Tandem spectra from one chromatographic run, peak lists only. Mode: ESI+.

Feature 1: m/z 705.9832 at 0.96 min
# mass/charge  intensity
644.0098  1.00
705.9802  0.24
602.0215  0.17
645.0101  0.11

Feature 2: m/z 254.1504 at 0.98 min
# mass/charge  intensity
195.1121  1.00
167.1190  0.24
125.0714  0.15
98.0615  0.09
201.9194  0.06
183.9117  0.06
162.0866  0.05
196.1131  0.05

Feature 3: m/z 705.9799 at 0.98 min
# mass/charge  intensity
644.0091  1.00
705.9792  0.30
645.0164  0.14
602.0256  0.11
685.9750  0.07
622.0174  0.05
84.9591  0.05

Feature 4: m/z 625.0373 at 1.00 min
# mass/charge  intensity
622.0288  1.00
623.0318  0.18
540.0068  0.11
477.9900  0.04

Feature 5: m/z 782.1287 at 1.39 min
# mass/charge  intensity
144.0816  1.00
622.0305  0.19
161.1072  0.14
145.0847  0.12

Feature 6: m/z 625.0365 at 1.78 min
# mass/charge  intensity
622.0291  1.00
623.0324  0.18
540.0063  0.11
477.9901  0.05

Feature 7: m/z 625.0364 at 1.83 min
# mass/charge  intensity
622.0288  1.00
623.0316  0.18
540.0062  0.12
477.9896  0.04

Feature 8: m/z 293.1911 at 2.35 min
# mass/charge  intensity
202.1079  1.00
145.0495  0.67
123.1176  0.52
102.0917  0.48
203.1115  0.10
146.0272  0.10
228.1235  0.09
193.1373  0.08
84.0821  0.08
179.1191  0.08
81.0711  0.07
99.0466  0.06
101.0269  0.05
151.0393  0.05
162.0768  0.04

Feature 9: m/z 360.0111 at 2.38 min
# mass/charge  intensity
305.1571  1.00

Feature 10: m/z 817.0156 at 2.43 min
# mass/charge  intensity
419.0032  1.00
421.0023  0.97
422.9969  0.28
420.0020  0.12
240.9810  0.10
203.0090  0.10
422.0015  0.07
238.9823  0.06
221.0172  0.05

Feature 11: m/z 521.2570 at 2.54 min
# mass/charge  intensity
521.2570  1.00
232.1178  0.04
112.0756  0.04
486.2242  0.03
217.1333  0.03
259.1443  0.02
133.0854  0.02
287.1439  0.01
343.1692  0.01
360.1912  0.01
196.0968  0.01
389.1709  0.01
487.2267  0.01
263.1376  0.01
402.1971  0.01
246.1197  0.01
305.1489  0.01
213.1380  0.01
371.1648  0.01
245.1278  0.01
224.0920  0.01
315.1726  0.01
269.1256  0.01
438.2032  0.01
228.1051  0.01
113.0801  0.01
361.1931  0.01
295.1393  0.01
233.1199  0.01
519.2087  0.01

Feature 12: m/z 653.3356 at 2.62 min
# mass/charge  intensity
653.3350  1.00
133.0851  0.01

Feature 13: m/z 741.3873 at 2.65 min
# mass/charge  intensity
741.3878  1.00

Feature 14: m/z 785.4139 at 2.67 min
# mass/charge  intensity
785.4143  1.00

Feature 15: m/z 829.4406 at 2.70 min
# mass/charge  intensity
829.4391  1.00
177.1109  0.01
133.0864  0.01

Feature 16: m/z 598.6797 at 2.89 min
# mass/charge  intensity
470.2648  1.00
345.1812  0.71
595.3483  0.61
471.2684  0.49
596.3516  0.41
346.1841  0.22
472.2709  0.08
166.0862  0.06

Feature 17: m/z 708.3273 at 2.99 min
# mass/charge  intensity
613.2910  1.00
614.2918  0.51
151.0388  0.46
410.2008  0.24
708.3280  0.20
396.1831  0.15
611.2805  0.09
615.2982  0.08
147.0431  0.07
467.2523  0.07
137.0609  0.06
706.3602  0.05
411.2000  0.05
379.1129  0.04
133.0893  0.04

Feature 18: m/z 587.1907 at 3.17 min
# mass/charge  intensity
151.0392  1.00
464.2191  0.32
175.0390  0.28
463.1411  0.23
339.0861  0.21
137.0595  0.18
417.1310  0.17
587.1886  0.16
283.0967  0.14
465.2250  0.10
558.0179  0.10
341.1034  0.09
231.0646  0.09
466.2324  0.09
282.1237  0.09
259.0963  0.08
321.0763  0.08
293.0810  0.08
389.1400  0.08
131.0494  0.08
311.0887  0.08
418.1352  0.07
406.2128  0.07
147.0454  0.07
361.1465  0.06
152.0424  0.06
464.1420  0.06
463.2039  0.06
343.1605  0.06
435.1479  0.06
327.0819  0.06
265.0862  0.05
340.0905  0.05
445.1244  0.05
405.1314  0.05
399.1244  0.05

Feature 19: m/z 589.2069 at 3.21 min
# mass/charge  intensity
151.0391  1.00
137.0606  0.41
231.0651  0.39
297.1122  0.33
199.0397  0.16
175.0396  0.14
321.1115  0.14
417.1331  0.13
257.0803  0.12
429.1312  0.11
339.0870  0.11
152.0428  0.11
553.1843  0.09
401.1404  0.09
421.2372  0.09
189.0564  0.09
203.0696  0.08
323.1242  0.07
389.1393  0.07
463.1359  0.07
464.2186  0.07
293.0826  0.07
391.1166  0.06
295.0983  0.06
341.1030  0.06
265.0841  0.06
245.0821  0.06
269.0805  0.06
333.1106  0.05
229.0858  0.05
259.0968  0.05
587.1923  0.05
399.1242  0.05
232.0724  0.05
525.1917  0.05
283.0958  0.05

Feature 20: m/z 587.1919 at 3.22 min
# mass/charge  intensity
151.0390  1.00
137.0600  0.38
231.0650  0.24
175.0390  0.19
297.1140  0.18
417.1341  0.16
152.0428  0.12
283.0972  0.11
199.0397  0.11
421.2385  0.10
321.1118  0.09
339.0870  0.09
389.1397  0.08
587.1907  0.08
445.1301  0.08
558.0186  0.07
257.0797  0.07
463.1381  0.07
147.0444  0.07
293.0812  0.06
203.0697  0.06
429.1354  0.06
295.0968  0.06
464.2196  0.06
341.1036  0.06
189.0556  0.06
131.0484  0.06
311.0928  0.06
371.1293  0.05
357.1081  0.05
245.0811  0.05
265.0880  0.05
259.0977  0.05
281.0818  0.05
89.0598  0.05
399.1245  0.05

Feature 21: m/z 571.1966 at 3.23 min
# mass/charge  intensity
151.0399  1.00
137.0590  0.47
427.2229  0.30
147.0434  0.27
321.1127  0.24
231.0643  0.18
429.1395  0.17
297.1133  0.15
151.0720  0.14
257.0768  0.14
133.0848  0.12
320.1073  0.11
102.0667  0.11
177.1123  0.11
152.0418  0.10
401.1396  0.10
89.0626  0.09
265.0949  0.09
410.1953  0.09
322.1145  0.08
507.1776  0.08
140.0661  0.08
553.1733  0.08
342.1124  0.08
243.0957  0.08
569.3323  0.07
269.0835  0.07
289.0901  0.07
163.0771  0.07
353.1210  0.07
283.0952  0.06
103.0565  0.06
166.0897  0.06
341.1200  0.06
335.1252  0.06
221.1386  0.06

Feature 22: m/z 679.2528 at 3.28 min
# mass/charge  intensity
151.0394  1.00
137.0604  0.24
326.1148  0.15
339.1234  0.12
297.1100  0.11
152.0415  0.09
307.0951  0.09
335.1249  0.08
266.1030  0.07
217.1251  0.07
677.3822  0.07
325.1042  0.07
205.0892  0.06
311.1255  0.06
201.0934  0.06
341.1344  0.06
323.1251  0.06
137.0246  0.06
313.1066  0.06
321.1131  0.06
555.1957  0.05
497.1689  0.05
359.1285  0.05
337.1096  0.05
138.0657  0.05
375.1188  0.05
340.1351  0.05
309.1156  0.05
285.1122  0.05
663.2349  0.04
311.0943  0.04
479.1528  0.04
175.0708  0.04
194.1174  0.04
259.0977  0.04
364.1361  0.04

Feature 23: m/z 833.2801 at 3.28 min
# mass/charge  intensity
151.0391  1.00
153.0539  0.22
152.0441  0.12
137.0608  0.10
833.2748  0.10
325.1072  0.10
681.2320  0.08
409.1292  0.07
259.1008  0.07
831.4662  0.07
682.2370  0.06
339.1228  0.06
555.1682  0.05
363.1225  0.05
709.2308  0.05
299.0911  0.05
679.2133  0.05
497.1638  0.05
527.1675  0.04
327.1049  0.04
410.1353  0.04
347.1283  0.04

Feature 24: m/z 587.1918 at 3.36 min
# mass/charge  intensity
151.0391  1.00
283.0971  0.27
255.1022  0.21
407.1499  0.12
152.0431  0.09
195.0813  0.04
284.1006  0.04

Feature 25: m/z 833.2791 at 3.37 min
# mass/charge  intensity
151.0390  1.00
153.0542  0.15
681.2335  0.13
152.0433  0.11
682.2400  0.07
325.1042  0.06
259.0967  0.06
515.1689  0.05

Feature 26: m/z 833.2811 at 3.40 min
# mass/charge  intensity
151.0393  1.00
681.2336  0.22
153.0546  0.12
682.2401  0.11
152.0426  0.09
325.1068  0.08

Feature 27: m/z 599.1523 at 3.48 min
# mass/charge  intensity
599.1513  1.00
151.0402  0.13
597.2122  0.06
596.3513  0.05
596.1996  0.04
558.0264  0.04
152.0398  0.04
557.1888  0.03
377.0891  0.02

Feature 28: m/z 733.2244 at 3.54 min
# mass/charge  intensity
733.2236  1.00
731.2112  0.37
705.2344  0.18
151.0378  0.18
706.2275  0.09
152.0414  0.05
644.0062  0.05
137.0620  0.04
355.2648  0.04
173.0238  0.04
579.1675  0.04
719.2150  0.03
297.1147  0.03
703.2073  0.03

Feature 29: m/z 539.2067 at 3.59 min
# mass/charge  intensity
151.0392  1.00
137.0600  0.77
191.0703  0.71
321.1127  0.48
317.1172  0.39
347.1280  0.36
333.1129  0.33
175.0757  0.30
335.1291  0.23
349.1421  0.22
359.1274  0.18
307.0970  0.16
187.0754  0.13
303.1007  0.13
201.0911  0.10
318.1201  0.10
322.1169  0.10
315.1018  0.09
348.1303  0.09
163.0750  0.09
313.0861  0.08
345.1118  0.08
334.1171  0.08
192.0748  0.07
308.1046  0.07
138.0628  0.07
336.1301  0.07
521.1936  0.07
309.1106  0.07
131.0500  0.06
415.1205  0.06
283.0768  0.05
291.1006  0.05
327.1010  0.05
350.1469  0.05
323.1248  0.05

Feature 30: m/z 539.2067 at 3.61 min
# mass/charge  intensity
151.0392  1.00
137.0598  0.99
191.0707  0.75
321.1122  0.55
317.1173  0.48
347.1280  0.44
175.0757  0.42
333.1124  0.37
335.1278  0.31
349.1437  0.28
307.0971  0.22
359.1263  0.21
201.0915  0.17
187.0751  0.17
318.1217  0.14
322.1157  0.13
303.1017  0.13
315.1017  0.13
348.1311  0.12
313.0862  0.12
163.0746  0.11
345.1127  0.10
521.1934  0.10
334.1185  0.10
138.0633  0.10
213.0904  0.08
192.0737  0.08
336.1331  0.07
217.0857  0.07
291.1009  0.07
360.1335  0.07
350.1468  0.06
309.1113  0.06
131.0499  0.06
308.1012  0.06
189.0917  0.06
